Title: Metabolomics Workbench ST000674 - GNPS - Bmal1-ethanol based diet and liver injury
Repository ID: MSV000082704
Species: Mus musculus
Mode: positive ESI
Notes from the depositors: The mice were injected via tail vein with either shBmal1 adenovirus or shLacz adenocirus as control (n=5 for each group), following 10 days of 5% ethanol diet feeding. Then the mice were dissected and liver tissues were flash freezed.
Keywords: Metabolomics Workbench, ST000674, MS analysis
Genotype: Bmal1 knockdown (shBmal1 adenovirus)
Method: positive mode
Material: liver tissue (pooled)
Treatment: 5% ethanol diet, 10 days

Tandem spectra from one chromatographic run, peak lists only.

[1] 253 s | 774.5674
Peak m/z, Abund
184.073, 0.14
633.484, 0.01
756.551, 0.11
774.559, 1.00

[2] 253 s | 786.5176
Peak m/z, Abund
59.063, 0.03
184.073, 0.45
335.259, 0.33
337.275, 0.36
361.272, 0.02
429.243, 0.01
430.251, 0.01
645.486, 0.03
751.479, 0.04
768.485, 0.02
768.554, 0.06
769.502, 0.16
769.544, 0.03
786.518, 1.00

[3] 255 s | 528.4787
Peak m/z, Abund
85.103, 0.04
88.078, 0.03
88.113, 0.38
97.106, 0.03
109.103, 0.03
123.113, 0.01
133.097, 0.04
171.063, 0.04
177.103, 0.07
185.152, 0.03
229.135, 0.05
405.403, 0.06
443.388, 0.09
493.408, 0.09
511.403, 0.23
511.436, 0.02
528.476, 1.00

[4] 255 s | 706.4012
Peak m/z, Abund
88.113, 0.23
184.072, 0.04
313.273, 0.01
316.187, 0.02
371.260, 0.02
495.433, 0.03
617.174, 0.07
618.177, 0.07
632.183, 0.02
646.144, 0.05
646.185, 0.09
646.209, 0.01
670.226, 0.02
671.444, 0.02
689.514, 0.02
706.404, 1.00

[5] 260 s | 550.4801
Peak m/z, Abund
74.101, 0.02
88.113, 0.33
132.141, 0.04
135.078, 0.02
165.090, 0.07
181.027, 0.02
184.071, 0.04
227.226, 0.02
318.121, 0.02
365.258, 0.02
391.357, 0.02
429.373, 0.03
463.363, 0.03
490.255, 0.09
490.328, 0.03
497.452, 0.02
509.371, 0.03
515.451, 0.09
532.396, 0.09
533.326, 0.06
533.464, 0.07
550.484, 1.00

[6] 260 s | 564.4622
Peak m/z, Abund
88.113, 0.72
102.128, 0.35
142.022, 0.22
151.075, 0.58
165.089, 0.18
184.068, 0.28
265.258, 0.17
297.280, 0.14
337.116, 0.15
391.279, 0.16
392.389, 0.20
423.304, 0.20
423.318, 0.12
423.381, 1.00
433.340, 0.13
486.350, 0.13
529.394, 0.14
546.391, 0.59
547.328, 0.76
547.352, 0.25
547.376, 0.17
547.398, 0.88

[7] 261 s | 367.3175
Peak m/z, Abund
88.114, 0.01
88.122, 0.01
127.087, 0.01
157.099, 0.02
263.023, 0.05
279.099, 0.04
280.090, 0.04
349.189, 0.05
350.307, 0.01
367.319, 1.00

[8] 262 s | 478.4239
Peak m/z, Abund
88.114, 1.00
281.058, 0.03
383.326, 0.03
443.351, 0.06
443.389, 0.14
460.383, 0.04
461.359, 0.13

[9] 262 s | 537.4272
Peak m/z, Abund
59.064, 0.18
88.122, 0.02
136.087, 0.02
146.157, 0.01
240.110, 0.05
537.421, 1.00

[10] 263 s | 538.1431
Peak m/z, Abund
142.026, 0.57
161.132, 0.06
191.003, 0.05
203.184, 0.04
207.032, 0.52
223.065, 0.87
264.264, 0.04
281.052, 1.00
297.084, 0.14
299.065, 0.26
341.024, 0.12
397.380, 0.76
415.028, 0.03
479.384, 0.05
485.905, 0.05
503.088, 0.05
520.381, 0.07
521.125, 0.43
538.137, 0.45

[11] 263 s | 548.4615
Peak m/z, Abund
74.101, 0.04
88.113, 1.00
100.109, 0.07
119.084, 0.13
133.061, 0.07
165.089, 0.06
405.371, 0.09
435.356, 0.15
443.346, 0.06
461.367, 0.37
467.359, 0.10
467.376, 0.47
489.261, 0.10
489.291, 0.13
489.356, 0.05
495.414, 0.07
513.418, 0.07
530.407, 0.07
530.436, 0.14
531.272, 0.77
531.358, 0.10
531.417, 0.03

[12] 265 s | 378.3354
Peak m/z, Abund
59.059, 0.03
179.104, 0.03
223.114, 0.03
255.987, 0.03
256.964, 0.10
257.974, 0.20
279.094, 0.07
297.006, 0.25
327.069, 0.15
361.297, 0.12
378.335, 1.00
